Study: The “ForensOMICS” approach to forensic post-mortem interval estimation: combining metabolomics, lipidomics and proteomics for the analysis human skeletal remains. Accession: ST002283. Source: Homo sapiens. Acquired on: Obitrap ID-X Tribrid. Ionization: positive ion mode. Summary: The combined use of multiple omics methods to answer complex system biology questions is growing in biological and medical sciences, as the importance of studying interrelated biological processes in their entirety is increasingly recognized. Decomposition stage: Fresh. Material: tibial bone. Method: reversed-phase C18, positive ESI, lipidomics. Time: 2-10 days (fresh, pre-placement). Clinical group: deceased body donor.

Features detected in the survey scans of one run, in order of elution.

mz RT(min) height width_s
964.714 12.75 6.0e6 3
438.380 12.75 5.9e6 3
1052.766 12.75 5.8e6 3
843.583 12.75 5.7e6 3
746.563 12.75 5.7e6 3
788.609 12.75 5.6e6 3
1096.792 12.75 5.5e6 3
901.625 12.75 5.4e6 3
832.635 12.75 5.4e6 3
1140.818 12.75 5.0e6 3
744.584 12.75 4.9e6 3
923.638 12.75 4.6e6 3
684.562 12.75 4.4e6 3
688.521 12.75 4.2e6 3
790.589 12.75 4.1e6 3
1184.844 12.75 4.0e6 3
700.557 12.75 3.7e6 3
640.536 12.75 3.7e6 3
584.474 12.75 3.7e6 3
424.364 12.75 3.6e6 3
540.448 12.75 3.6e6 3
432.281 12.75 3.6e6 3
887.609 12.75 3.4e6 3
865.596 12.75 3.2e6 3
496.422 12.75 3.2e6 3
628.500 12.75 3.2e6 3
900.801 12.75 3.5e7 3
615.455 12.76 1.8e7 8
846.754 12.76 1.5e7 3
593.442 12.76 1.3e7 16
820.739 12.76 1.3e7 3
571.429 12.76 1.2e7 10
872.769 12.76 1.2e7 3
667.479 12.76 1.2e7 12
579.426 12.76 7.6e6 21
660.485 12.76 7.1e6 4
879.740 12.76 6.7e6 3
792.563 12.76 5.9e6 4
638.471 12.76 5.8e6 13
557.413 12.76 5.2e6 22
527.403 12.76 5.2e6 21
821.570 12.76 5.2e6 3
794.723 12.76 5.1e6 2
814.576 12.76 5.1e6 3
853.725 12.76 4.8e6 3
734.522 12.76 4.7e6 3
505.390 12.76 4.6e6 10
898.785 12.76 4.4e6 4
535.400 12.76 4.2e6 20
778.548 12.76 3.9e6 3
930.846 12.84 2.3e7 11
907.771 12.84 8.7e6 13
902.815 12.88 2.7e8 9
881.755 12.88 1.6e7 11
876.800 12.90 6.0e8 7
850.785 12.90 1.5e8 7
577.519 12.90 3.2e6 6
824.769 12.94 3.5e6 6
928.830 12.95 5.3e6 8
855.740 12.95 4.3e6 9
874.785 13.01 1.4e7 2
848.769 13.01 1.2e7 2
900.800 13.01 4.6e6 2
822.753 13.01 4.0e6 3
846.753 13.01 3.5e6 4
890.816 13.13 2.9e7 5
918.846 13.13 6.7e6 9
916.831 13.13 5.6e6 6
895.771 13.13 4.7e6 10
864.800 13.14 1.4e7 9
930.847 13.34 1.8e7 5
904.832 13.37 2.0e8 4
878.816 13.37 1.3e8 4
932.861 13.37 3.0e7 5
909.786 13.37 1.3e7 7
883.771 13.37 8.7e6 6
892.831 13.55 3.3e6 10
876.799 13.58 1.4e7 2
902.815 13.58 6.1e6 2
904.829 13.58 4.0e6 2
874.784 13.58 3.7e6 2
876.800 13.79 4.9e7 2
902.815 13.79 2.4e7 2
874.784 13.79 1.5e7 3
848.768 13.79 1.3e7 2
904.828 13.79 1.1e7 2
906.847 13.85 1.7e7 4
932.863 13.85 4.9e6 6
934.876 13.85 3.7e6 4
876.799 13.99 3.8e6 3
876.801 14.51 3.3e7 3
902.817 14.51 1.7e7 2
874.785 14.51 1.1e7 3
848.769 14.51 9.5e6 4
876.799 14.84 3.2e6 2
